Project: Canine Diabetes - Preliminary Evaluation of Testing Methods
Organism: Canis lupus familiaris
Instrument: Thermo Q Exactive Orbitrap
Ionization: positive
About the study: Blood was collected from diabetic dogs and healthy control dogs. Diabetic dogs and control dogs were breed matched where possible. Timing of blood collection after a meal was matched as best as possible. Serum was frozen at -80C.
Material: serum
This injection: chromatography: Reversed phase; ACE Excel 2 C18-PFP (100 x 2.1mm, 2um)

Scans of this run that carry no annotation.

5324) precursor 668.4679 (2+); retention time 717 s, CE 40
101.0599 18
101.0961 58
103.0756 27
131.1068 24
133.0856 100
145.1221 78
147.1004 16
159.1378 34
177.1120 22
203.1638 17
236.9619 14
256.5675 16
315.0561 18
389.4488 15
402.1825 15
457.6400 16
699.1519 19
1009.8739 16

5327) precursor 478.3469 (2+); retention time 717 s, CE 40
75.6361 17
89.0595 100
112.2183 19
133.0855 25
168.5701 20
169.4666 19
182.7460 21
328.2607 20

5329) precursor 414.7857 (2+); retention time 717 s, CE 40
59.0494 100
59.2660 22
67.4057 16
83.4368 17
86.1835 17
89.0596 24
101.0306 22
118.9804 17
123.5114 20
168.6353 18
176.2575 17
276.4406 19
425.9600 18
519.4668 21
541.6689 18
595.3743 30

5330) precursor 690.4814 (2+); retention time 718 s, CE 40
133.0856 100
150.8396 27
191.1275 29
417.0146 29
519.7243 27
671.9343 33
1069.3271 28
1306.1956 35
1321.4182 42

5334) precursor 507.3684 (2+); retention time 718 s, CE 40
73.0285 6
83.0855 4
87.0442 13
87.0803 8
89.0596 100
90.0632 3
101.0598 6
101.0961 23
103.0755 10
131.1067 6
133.0855 20
145.1220 16
147.1017 8
159.1381 6
177.1118 7
189.1492 8
191.1275 8
203.1640 6

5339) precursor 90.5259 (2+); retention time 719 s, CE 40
56.9651 88
73.5095 73
105.5807 76
113.5233 100
153.1141 84
156.5179 68

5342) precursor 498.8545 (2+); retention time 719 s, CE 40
73.0286 5
83.4558 4
87.0441 16
89.0596 100
92.0761 6
101.0961 26
103.0756 7
131.1064 4
133.0856 22
145.1221 5
147.1020 7
159.1383 5
160.4420 4
160.9131 4
203.9804 4
238.7461 4
653.3791 4
700.1643 5

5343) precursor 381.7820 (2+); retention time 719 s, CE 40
57.0700 15
58.6620 11
59.0494 100
70.6783 12
89.0596 61
135.4297 14
183.9420 12
251.9534 14
252.9236 12
324.8460 13
369.1906 13

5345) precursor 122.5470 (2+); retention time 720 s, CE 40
56.9650 79
58.5047 8
61.0071 1
67.5100 38
70.0125 8
74.9755 1
76.5152 39
79.0179 78
79.5198 3
85.5206 5
88.0231 100
88.5249 4
90.5259 6
97.0285 9
99.5309 7

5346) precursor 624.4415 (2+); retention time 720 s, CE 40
87.0440 13
89.0596 100
90.0629 3
101.0961 20
103.0756 11
133.0858 27
145.1221 21
147.1018 4
159.1377 5
177.1126 10
189.1490 5
191.1275 5
203.1638 3
235.1530 3
243.8436 3
247.1925 3
247.5894 3
259.8698 2

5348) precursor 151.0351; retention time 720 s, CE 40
68.9524 2
78.9984 2
81.0701 1
87.0040 5
88.0043 77
91.0543 3
95.0851 2
97.0095 100
100.0244 2
105.0036 1
106.0145 12
111.0203 9
113.9640 2
115.9639 24
116.9722 10
128.0192 2
133.9746 13
138.9798 3

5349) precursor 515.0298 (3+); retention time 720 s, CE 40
133.0856 100
145.1219 23
145.4664 19
174.9510 18
177.1118 33
496.5793 19
647.1297 21
861.0686 20
976.6515 24
1153.7130 22

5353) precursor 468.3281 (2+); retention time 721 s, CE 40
73.0286 11
85.0646 8
89.0596 100
92.0828 20
133.0854 11
147.1016 7
189.7478 6
226.6730 6
338.3244 6
513.3326 7
844.0734 7
856.6552 8

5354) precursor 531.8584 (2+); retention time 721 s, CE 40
75.0848 15
84.5350 11
86.2737 14
89.0596 100
101.0956 15
106.2358 13
114.9067 12
133.0860 20
159.1368 14
279.0555 13
303.1513 12
618.0671 17
785.4919 21
829.5136 60
830.5129 16
837.5266 13
887.5489 19
912.1764 15

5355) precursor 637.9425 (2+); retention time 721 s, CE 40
89.0598 100
98.6560 10
103.0756 22
115.3097 9
133.0860 37
134.3414 11
141.9216 10
201.2247 12
211.7473 11
340.9430 11

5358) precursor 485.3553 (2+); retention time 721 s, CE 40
73.0286 7
73.0648 3
83.0857 2
87.0442 11
87.0806 3
89.0595 100
101.0599 7
101.0962 17
103.0753 14
129.0908 3
133.0862 15
145.1221 15
147.1019 4
159.1374 6
177.1118 2
189.1481 6
191.1275 6
203.1637 3

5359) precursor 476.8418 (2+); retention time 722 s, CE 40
73.0283 6
87.0441 22
89.0596 100
101.0957 26
101.7452 5
103.0752 13
115.2182 5
133.0862 14
145.1225 10
145.2057 6
244.9176 6
413.2759 6
799.2432 7

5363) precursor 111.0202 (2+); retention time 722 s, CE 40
77.9986 7
85.5204 7
87.0040 82
87.5051 16
88.0041 75
89.0021 18
96.0095 23
97.0095 100
98.0070 25
98.5125 5
106.0146 17
108.5175 7
113.9638 29
115.9637 32
116.9718 8
117.9594 4
131.9741 15
133.9745 21

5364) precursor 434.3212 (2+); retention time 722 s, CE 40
64.8949 26
77.0417 100
89.0595 66
91.0572 56
93.0368 61
101.0594 28
117.3519 26
121.8506 24
138.5789 23
140.2169 31
184.3198 28
208.4206 27
288.8216 26
340.6622 26
443.2178 31
769.3467 28
776.1314 29
828.1117 32

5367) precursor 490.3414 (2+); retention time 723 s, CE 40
69.2916 13
84.4654 11
84.6191 12
87.9790 14
89.0599 100
103.0752 12
115.2000 13
133.0860 18
147.9851 11
334.9157 13
342.1862 13
379.7598 14

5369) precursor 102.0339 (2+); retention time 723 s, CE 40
56.9651 58
56.9889 1
58.5049 6
59.0606 23
60.0448 100
61.0398 12
61.0481 3
64.7574 1
67.5101 25
76.5151 32
79.0179 16
85.5204 3
88.0232 22
90.5255 1
92.0762 2
104.8681 1
182.5036 1
201.8176 1

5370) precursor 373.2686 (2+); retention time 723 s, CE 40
55.0700 23
59.0494 100
69.0701 26
92.0762 91
94.8447 22
95.2626 23
149.6544 29
177.2672 25
182.0682 29

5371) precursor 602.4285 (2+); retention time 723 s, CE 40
87.0441 15
87.0806 4
89.0596 100
90.0632 3
101.0598 10
101.0962 23
103.0755 11
117.0911 3
133.0859 25
145.1222 20
147.1012 3
159.1382 11
177.1120 9
189.1487 5
191.1275 11
197.4133 3
203.1637 5
1023.6950 3

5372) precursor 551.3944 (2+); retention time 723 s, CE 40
81.1896 7
87.0441 15
89.0595 100
101.0957 9
103.0748 14
133.0861 31
138.4352 7
159.1375 11
161.1187 9
238.6897 7
376.4846 7
419.8646 8
421.9404 8
459.7716 8
587.0366 8
647.7162 9
900.5539 8
904.5181 7

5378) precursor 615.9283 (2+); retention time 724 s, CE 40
87.0441 10
89.0596 100
94.1181 7
101.0598 10
103.0752 9
129.2789 7
133.0859 28
152.6783 7
159.1369 8
177.1118 10
418.0672 7
513.0864 8
932.3408 9
1132.4967 8

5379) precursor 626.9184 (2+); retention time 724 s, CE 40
87.0440 16
89.0596 100
91.5625 15
133.0861 28
136.0729 12
138.2583 13
153.8771 13
165.7983 12
293.4725 13
296.8096 13
355.7761 12
416.9297 16
428.7166 14
436.3013 13
975.6099 18

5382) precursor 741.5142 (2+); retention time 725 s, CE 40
103.0756 53
133.0859 100
145.1233 61
147.9951 56
157.1355 57
166.0497 47
433.3341 51
441.8168 55
567.0770 53
1441.6268 59

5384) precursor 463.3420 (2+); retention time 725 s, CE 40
73.0648 8
83.0857 7
85.0649 3
87.0441 11
87.0800 3
89.0596 100
90.0629 3
101.0595 4
101.0962 20
103.0752 15
133.0860 16
145.1219 16
147.1018 10
159.1382 10
177.1117 3
189.1480 5
191.1274 3
203.1638 4

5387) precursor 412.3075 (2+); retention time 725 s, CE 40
59.0495 100
86.0966 20
89.0596 42
90.2537 10
103.0752 9
207.9648 10
213.2902 9
273.7201 10
319.1937 17
337.2056 51
451.0605 11
506.3618 17
515.6237 10
565.5692 10
741.5231 11

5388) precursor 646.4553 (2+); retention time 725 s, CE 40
101.0598 18
103.0752 28
115.3677 17
124.4770 19
133.0861 100
147.1012 24
177.1116 19
186.5947 15
197.3929 17
201.6246 19
284.9318 17
291.1161 20
474.0894 17
514.2775 20
637.9818 20
1274.3300 22

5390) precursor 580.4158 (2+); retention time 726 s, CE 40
83.0856 7
87.0441 14
87.0804 3
89.0596 100
90.0629 4
101.0595 4
101.0961 14
103.0754 14
117.0911 3
131.1069 3
133.0856 25
145.1222 18
147.1011 11
159.1376 7
177.1118 11
189.1481 7
191.1273 3
203.1639 10

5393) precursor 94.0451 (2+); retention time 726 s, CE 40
59.5214 17
60.0219 1
62.0238 4
68.5266 12
71.0291 100
71.5298 11
72.0281 8
77.0082 1
80.0344 40
80.5351 5
81.0333 3
82.5372 10
83.0376 1
91.5421 1
100.0244 3
118.0348 3

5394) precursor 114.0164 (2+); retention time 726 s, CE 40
59.5214 8
62.0239 4
68.5267 7
71.0292 100
71.5297 7
74.0601 5
80.0345 40
80.5355 4
82.5370 15
90.0009 3
91.0010 7
91.5425 4
91.9995 3
99.0060 4
100.0062 4
100.0243 3
118.0353 3
121.9662 4

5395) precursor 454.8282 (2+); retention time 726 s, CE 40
73.0285 6
89.0598 100
101.0961 14
103.0753 7
133.0855 12
380.7186 6
487.0294 6
513.1451 6
564.9956 7

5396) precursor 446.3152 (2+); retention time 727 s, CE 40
84.0885 10
85.4063 10
89.0597 100
89.0995 12
89.8483 11
101.0957 13
103.0753 13
119.5652 10
146.5342 10
147.1013 15
179.2230 11
293.4908 11
321.5510 12
385.4962 12

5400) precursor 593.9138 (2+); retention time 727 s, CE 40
87.0444 13
89.0595 100
99.6681 5
103.0752 13
133.0866 29
145.1228 6
177.1128 7
178.8358 5
181.3725 5
195.6847 5
204.2211 5
450.7140 7
466.3285 6
826.3304 6

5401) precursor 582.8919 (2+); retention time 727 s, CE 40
89.0596 100
96.4260 11
96.7316 11
133.0861 10
261.6863 12
394.6211 12
416.4461 14
453.6640 12
743.9233 12
785.4766 14
887.5500 24
898.2388 14
989.6178 17
1033.6378 26

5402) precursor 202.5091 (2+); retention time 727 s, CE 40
92.2228 83
130.3337 82
150.9928 81
161.9864 91
171.5202 83
199.2562 85
245.2291 90
334.2454 90
372.7129 100

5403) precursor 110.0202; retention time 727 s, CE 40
71.9403 2
72.9372 8
74.9978 8
77.9989 3
78.9983 1
84.0029 3
86.0063 2
87.0040 100
88.0043 18
90.9477 4
96.0095 29
97.0096 26
98.0133 3
106.0146 2

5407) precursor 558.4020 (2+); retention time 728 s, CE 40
83.0853 3
85.0649 2
87.0442 14
87.0806 6
89.0596 100
101.0600 7
101.0961 17
103.0759 11
107.0708 2
131.1064 3
133.0859 23
145.1217 16
147.1017 7
159.1383 8
177.1120 9
189.1480 8
191.1283 3
203.1638 9

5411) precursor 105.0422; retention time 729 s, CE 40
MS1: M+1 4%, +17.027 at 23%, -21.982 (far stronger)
58.0655 15
60.9580 34
64.0160 86
67.0340 8
90.0194 9
96.0451 9
105.0447 100

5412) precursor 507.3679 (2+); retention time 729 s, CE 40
84.4771 7
87.0439 7
89.0595 100
92.0762 16
95.8144 6
101.0596 8
103.0753 16
111.4558 7
129.2570 7
130.5446 6
133.0860 28
159.1383 7
177.1127 9
210.5250 6
218.3137 7
231.9088 6
351.2252 6
512.0872 7

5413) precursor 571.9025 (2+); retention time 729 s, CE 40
87.0444 11
89.0596 100
92.0829 17
101.0599 6
101.0958 24
103.0756 29
133.0856 36
147.1010 7
189.1877 7
370.7726 7
385.2640 7
542.4587 6
1139.4497 7

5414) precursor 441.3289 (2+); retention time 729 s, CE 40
73.0284 5
73.0649 6
87.0441 12
87.0803 14
89.0596 100
101.0598 12
101.0961 19
103.0760 21
133.0860 12
145.1220 6
147.1018 15
159.1383 13
189.1489 4
191.1274 4
203.1638 11
358.8860 3
491.9750 3
636.8759 3

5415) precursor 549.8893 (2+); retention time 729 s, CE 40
87.0442 15
87.0805 7
89.0596 100
101.0596 6
101.0962 23
103.0755 14
131.1062 5
133.0854 21
145.1221 13
147.1012 5
177.1118 7
189.1492 4
191.1272 12
203.1646 7
211.7195 3
311.2060 3
776.5706 4
923.5303 4

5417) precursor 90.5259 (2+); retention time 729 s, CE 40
50.3749 87
53.2384 87
77.1561 79
92.7840 90
100.9020 92
117.6320 88
120.7201 98
126.6508 100
137.5052 79
150.2213 96

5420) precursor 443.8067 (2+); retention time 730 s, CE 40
62.9020 20
86.1506 19
89.0596 100
101.0962 24
103.0753 21
110.2744 20
118.9150 22
395.2596 21
412.6625 22
520.3914 21
565.3540 39
609.3771 29
623.4028 26
653.4063 22
711.4526 37
740.9501 21
753.2695 23
755.4620 35

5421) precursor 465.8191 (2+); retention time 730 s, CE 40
68.1128 18
89.0596 100
101.0958 20
159.1382 18
292.4580 19
304.0200 17
356.7360 18
361.1118 20
432.4638 18
513.1015 18
595.3671 19
653.4063 23
697.4274 76
741.4688 19
755.4780 24
799.5028 40
920.5427 18
921.3895 20

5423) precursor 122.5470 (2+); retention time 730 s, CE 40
56.9651 78
58.5048 8
67.5100 35
70.0125 7
74.9754 1
76.5151 34
79.0179 74
79.5199 3
85.5206 4
88.0232 100
88.5251 4
90.5259 7
97.0285 9
99.5309 8

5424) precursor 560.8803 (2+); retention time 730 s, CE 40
87.0441 13
89.0596 100
90.2760 12
101.0961 14
104.0913 11
104.5922 11
115.1115 12
133.0862 14
174.6710 13
191.1264 12
193.1306 13
741.4556 16
799.5004 16
828.5449 14
843.5167 23
945.5889 22
946.5948 16
989.6221 18

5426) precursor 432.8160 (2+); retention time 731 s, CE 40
86.0965 13
87.0438 12
89.0596 100
92.0830 44
101.0600 11
101.0962 14
103.0755 13
133.0867 15
145.1214 16
147.1026 14
161.2597 11
207.1071 11
254.3489 11
465.5725 12
470.2827 14
519.6785 12
519.7473 11
784.2152 12

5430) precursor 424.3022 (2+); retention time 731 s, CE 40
59.0495 93
73.0286 16
89.0598 100
92.0753 13
101.0596 11
103.0753 15
108.6560 10
116.8412 11
155.5251 11
213.1269 11
343.1949 42

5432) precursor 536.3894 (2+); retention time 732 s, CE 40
83.0853 3
87.0441 12
87.0806 7
89.0596 100
101.0599 5
101.0961 18
103.0752 16
117.0912 4
131.1067 6
133.0854 20
145.1218 14
147.1017 8
159.1383 9
177.1119 3
189.1491 5
191.1275 7
203.1638 6
205.1436 5

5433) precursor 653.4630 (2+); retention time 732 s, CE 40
95.7615 12
101.0596 18
101.0962 67
103.0755 46
117.0908 14
131.1056 11
133.0860 100
145.1219 79
147.1011 36
159.1383 13
177.1120 38
189.1482 11
191.1287 34
203.1639 34
564.2315 13
783.9227 10
909.5955 12
986.6030 12

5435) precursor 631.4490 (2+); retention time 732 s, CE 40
89.0596 100
90.0630 2
101.0599 10
101.0960 19
103.0756 11
117.0912 3
133.0859 20
145.1220 24
147.1017 12
159.1382 2
177.1126 2
189.1482 10
191.1277 2
203.1639 5
346.6075 2
552.5695 2
920.7277 2
1237.0741 2

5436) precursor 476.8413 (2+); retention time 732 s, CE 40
71.5726 20
89.0596 100
91.8912 22
92.0827 71
92.4673 22
100.1454 20
116.1115 21
129.0948 20
142.3219 23
322.8891 22
751.5054 25
910.4543 24

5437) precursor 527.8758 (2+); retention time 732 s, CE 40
73.0287 5
73.0607 4
81.7624 5
87.0441 9
89.0596 100
101.0961 21
103.0756 17
133.0855 20
145.1219 6
145.2697 4
147.1012 7
173.1530 6
177.1121 5
189.1480 6
326.1058 4
682.8051 5
760.8146 4
969.3260 4

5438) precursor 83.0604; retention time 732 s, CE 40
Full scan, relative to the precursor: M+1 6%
56.0498 16
83.0607 100

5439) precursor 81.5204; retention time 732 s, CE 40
54.0341 100
59.4254 16
66.9635 18

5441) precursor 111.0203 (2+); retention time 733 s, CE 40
72.9370 5
83.5600 5
87.0039 77
88.0042 84
88.5030 10
89.0021 17
92.0760 5
96.0095 10
97.0095 100
98.0070 21
98.5121 5
106.0152 9
113.9636 33
115.9639 26
116.9718 5
131.9741 10
133.9745 19
197.1325 5

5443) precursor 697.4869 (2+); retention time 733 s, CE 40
100.1958 43
103.0752 89
108.2915 44
123.4766 44
133.0859 92
138.3380 44
141.6156 48
159.1376 100
191.1272 64
239.2471 42
306.4647 54
331.3074 50
339.3954 47
523.8953 53
739.4987 53
954.0700 54
1320.0518 60

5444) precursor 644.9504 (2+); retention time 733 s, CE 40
89.0596 100
92.0832 15
94.1877 7
99.8998 7
103.0755 11
133.0860 31
147.1016 8
157.0023 8
214.2475 8
226.8513 8
295.9525 8
417.8919 8
467.7932 9
528.1761 7
867.3096 10

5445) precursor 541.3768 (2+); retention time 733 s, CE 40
86.0967 15
89.0595 100
101.0591 14
111.5060 10
113.5394 10
115.1126 12
124.9997 15
184.0738 88
187.9657 11
212.0078 11
217.0258 10
484.5525 11
553.5632 12

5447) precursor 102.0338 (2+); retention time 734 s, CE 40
56.9651 44
58.5048 5
59.0606 20
60.0448 100
61.0399 13
61.0480 3
67.5100 18
76.5151 24
79.0177 13
84.9664 1
85.5204 3
88.0232 19
98.7087 1
125.8985 1
139.0973 1

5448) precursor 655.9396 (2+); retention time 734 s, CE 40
103.0755 66
133.0855 100
133.8821 40
152.9918 40
159.1376 45
179.7109 48
404.5396 42
941.6971 45
1034.9747 60
1112.6572 42
1135.7024 49
1179.7217 90
1201.4364 47

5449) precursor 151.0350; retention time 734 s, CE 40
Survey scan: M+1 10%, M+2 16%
67.9352 2
68.9525 2
78.9990 4
87.0041 5
88.0043 80
91.0544 1
97.0096 100
100.0242 2
106.0148 14
111.0200 10
113.9634 1
115.9641 24
116.9723 8
118.0352 1
120.0254 1
128.0187 1
133.9747 15
138.9799 6

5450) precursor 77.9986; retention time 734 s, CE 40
52.0186 17
57.9375 14
58.5441 12
60.0448 100
61.9784 12

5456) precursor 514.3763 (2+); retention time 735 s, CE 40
73.0285 7
73.0648 3
87.0439 12
87.0806 10
89.0596 100
101.0599 7
101.0961 28
103.0756 16
129.0906 3
133.0862 17
145.1219 19
147.1018 10
159.1383 10
161.1172 3
177.1118 3
189.1481 3
191.1274 6
203.1639 8

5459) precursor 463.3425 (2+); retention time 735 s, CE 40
69.9100 9
85.0643 10
89.0595 100
92.0762 21
103.0755 37
133.0861 22
147.1019 20
159.1375 10
168.0257 10
177.1119 13
214.4072 10
214.8034 11
365.6293 11
397.1725 9
399.3880 9
428.5544 10
547.6002 10
762.8416 11

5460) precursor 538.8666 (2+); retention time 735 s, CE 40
87.0444 13
89.0597 100
98.5085 13
101.0965 22
103.0755 24
126.7044 13
133.0866 15
215.1448 15
558.1957 14
697.4291 19
741.4517 23
755.4733 21
799.4899 20
843.5233 45
844.5258 24
901.5705 16
902.5720 15
945.5782 21

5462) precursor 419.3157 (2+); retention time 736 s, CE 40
59.0494 100
62.0669 3
71.1286 3
73.0648 3
78.3335 3
83.0857 5
87.0443 8
87.0803 5
89.0595 54
101.0964 19
103.0755 18
117.0911 4
133.0860 6
145.1220 5
147.1019 7
159.1384 6
194.0243 4
203.1637 8

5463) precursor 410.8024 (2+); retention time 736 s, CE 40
59.0495 100
67.3958 6
73.7009 7
76.8541 7
87.0440 9
89.0596 48
101.0961 11
131.8540 7
136.3259 6
183.6914 7
206.2008 7
290.6505 6
362.2354 8

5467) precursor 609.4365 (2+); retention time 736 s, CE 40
85.0649 3
87.0441 15
87.0806 3
89.0596 100
101.0599 12
101.0961 21
103.0752 18
107.0702 3
129.0912 2
131.1069 7
133.0855 24
145.1221 23
147.1012 12
159.1376 4
177.1126 5
189.1482 11
191.1275 9
203.1638 4

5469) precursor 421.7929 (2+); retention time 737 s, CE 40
59.0494 100
89.0603 11
109.9556 11
164.3262 11
188.1095 12
190.4528 11
219.8799 10
247.6659 11
565.3575 13
609.3785 17
670.1458 13
711.4445 24
